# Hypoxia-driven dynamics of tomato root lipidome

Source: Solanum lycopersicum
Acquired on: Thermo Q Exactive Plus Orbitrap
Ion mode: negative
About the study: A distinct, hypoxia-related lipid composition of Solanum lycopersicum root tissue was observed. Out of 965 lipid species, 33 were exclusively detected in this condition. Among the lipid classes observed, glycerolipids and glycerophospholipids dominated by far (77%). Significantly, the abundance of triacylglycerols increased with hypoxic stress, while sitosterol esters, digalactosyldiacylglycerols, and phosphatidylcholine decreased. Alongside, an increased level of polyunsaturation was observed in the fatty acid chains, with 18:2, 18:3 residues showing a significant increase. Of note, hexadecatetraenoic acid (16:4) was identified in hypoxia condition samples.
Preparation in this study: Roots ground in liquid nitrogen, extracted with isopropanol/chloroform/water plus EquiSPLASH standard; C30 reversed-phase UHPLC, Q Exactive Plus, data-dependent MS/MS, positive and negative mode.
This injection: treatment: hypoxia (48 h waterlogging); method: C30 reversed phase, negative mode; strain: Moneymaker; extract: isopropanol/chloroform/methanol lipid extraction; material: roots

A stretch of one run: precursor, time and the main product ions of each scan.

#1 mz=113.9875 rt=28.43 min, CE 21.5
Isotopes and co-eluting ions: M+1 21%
57.033,2%
59.049,5%
68.994,100%
69.998,87%
97.930,4%
113.988,17%

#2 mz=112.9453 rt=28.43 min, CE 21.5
59.049,2%
68.994,100%

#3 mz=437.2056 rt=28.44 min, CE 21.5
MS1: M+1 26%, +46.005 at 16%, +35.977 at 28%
51.948,2%
68.994,10%
112.949,3%
112.984,100%
193.899,2%
249.280,3%
265.824,3%
347.177,5%
422.496,3%

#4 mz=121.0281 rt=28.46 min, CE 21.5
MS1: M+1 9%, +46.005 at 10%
70.888,9%
82.997,2%
94.028,2%
95.036,2%
100.918,2%
121.028,100%

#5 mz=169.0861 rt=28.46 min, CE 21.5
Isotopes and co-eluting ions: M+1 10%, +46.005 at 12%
66.026,3%
71.049,9%
71.052,3%
97.064,7%
123.081,3%
125.060,6%
125.096,100%
126.099,3%
132.866,4%
134.864,8%
141.091,4%
169.086,44%

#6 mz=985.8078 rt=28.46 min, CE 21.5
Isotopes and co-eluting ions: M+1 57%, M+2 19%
79.083,80%
381.373,99%
493.248,97%
576.490,96%
854.351,100%

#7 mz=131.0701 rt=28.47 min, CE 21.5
59.012,16%
85.064,38%
87.044,100%
99.924,23%
113.925,34%
131.070,94%

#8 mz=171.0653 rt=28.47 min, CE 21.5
68.994,9%
74.960,26%
76.956,43%
109.065,11%
110.102,6%
111.081,6%
112.984,100%
127.075,67%
127.111,8%
171.065,51%

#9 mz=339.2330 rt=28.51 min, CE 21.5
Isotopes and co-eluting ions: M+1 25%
163.111,4%
339.233,100%

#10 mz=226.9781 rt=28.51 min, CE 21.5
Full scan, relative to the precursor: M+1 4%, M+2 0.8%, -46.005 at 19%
68.994,8%
112.984,100%

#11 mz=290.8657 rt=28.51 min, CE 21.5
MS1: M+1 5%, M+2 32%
112.984,4%
164.888,12%
258.876,100%
290.866,2%

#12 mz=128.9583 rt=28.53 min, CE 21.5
61.987,18%
70.912,46%
70.916,36%
85.028,100%
101.023,29%

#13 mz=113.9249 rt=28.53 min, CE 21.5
57.033,3%
59.049,5%
68.994,100%
69.998,86%
97.930,4%
113.925,29%

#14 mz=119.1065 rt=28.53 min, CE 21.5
61.987,76%
90.017,28%
100.924,100%
101.923,45%
102.935,30%

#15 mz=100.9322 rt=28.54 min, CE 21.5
51.029,2%
57.033,2%
83.930,2%
100.932,100%

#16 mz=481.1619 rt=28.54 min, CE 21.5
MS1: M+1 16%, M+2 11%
70.073,13%
347.177,100%
391.165,5%
409.312,3%

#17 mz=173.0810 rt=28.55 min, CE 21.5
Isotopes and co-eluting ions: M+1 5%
53.039,2%
59.012,5%
70.015,2%
76.957,4%
78.953,8%
111.044,2%
111.080,58%
112.084,3%
112.984,14%
127.112,4%
128.880,6%
129.054,4%
129.091,5%
129.878,14%
145.086,3%
163.213,2%
173.081,100%

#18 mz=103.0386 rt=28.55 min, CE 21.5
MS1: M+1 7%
57.033,100%
59.049,18%
61.987,11%
79.003,5%
103.039,26%

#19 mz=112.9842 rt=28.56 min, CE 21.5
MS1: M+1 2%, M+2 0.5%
68.994,100%
112.984,9%

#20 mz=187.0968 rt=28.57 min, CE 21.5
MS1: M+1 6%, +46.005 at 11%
59.012,2%
99.925,3%
100.932,2%
115.919,3%
116.927,1%
125.096,51%
126.099,3%
130.918,1%
141.128,1%
142.897,14%
143.070,1%
143.898,19%
155.138,1%
158.892,20%
159.893,26%
169.085,2%
175.941,1%
181.903,1%
187.097,100%

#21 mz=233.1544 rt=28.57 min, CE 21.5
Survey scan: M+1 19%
83.049,2%
94.020,1%
97.064,1%
100.925,1%
100.939,1%
112.984,6%
137.004,1%
138.999,21%
157.884,1%
158.884,1%
159.065,2%
159.893,1%
166.000,1%
176.941,1%
188.942,6%
200.866,2%
200.940,5%
201.864,1%
201.940,4%
233.153,100%

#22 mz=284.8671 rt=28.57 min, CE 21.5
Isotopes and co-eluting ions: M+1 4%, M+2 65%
112.984,10%
158.889,11%
252.877,100%
284.866,3%

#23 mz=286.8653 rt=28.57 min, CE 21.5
61.058,2%
85.907,2%
87.107,2%
112.984,21%
160.888,12%
254.875,100%
255.876,4%
286.864,4%

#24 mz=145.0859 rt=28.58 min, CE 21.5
83.049,26%
99.080,14%
99.924,3%
100.932,41%
101.059,26%
101.932,4%
115.919,100%
116.919,9%
116.927,5%
145.086,15%

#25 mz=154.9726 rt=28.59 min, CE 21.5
58.990,11%
60.986,27%
68.994,18%
112.984,100%
154.972,3%

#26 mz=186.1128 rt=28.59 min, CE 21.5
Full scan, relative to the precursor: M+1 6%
70.984,4%
70.988,7%
112.984,4%
115.919,3%
125.096,52%
127.889,3%
139.889,3%
141.904,3%
142.095,2%
142.897,17%
143.071,2%
158.892,23%
169.086,3%
186.113,100%

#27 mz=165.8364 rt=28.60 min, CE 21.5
56.982,3%
121.064,2%
165.836,100%

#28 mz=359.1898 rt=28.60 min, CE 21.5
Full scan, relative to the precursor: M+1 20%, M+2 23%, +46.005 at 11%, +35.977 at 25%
90.994,43%
112.984,85%
233.164,100%
257.188,48%
295.181,91%

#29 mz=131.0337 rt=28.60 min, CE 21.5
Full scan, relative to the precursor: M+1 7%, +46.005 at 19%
85.064,44%
87.044,100%
99.924,22%
113.925,61%
131.034,52%

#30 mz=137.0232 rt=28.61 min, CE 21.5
50.958,8%
93.033,86%
93.044,12%
108.020,22%
137.023,100%
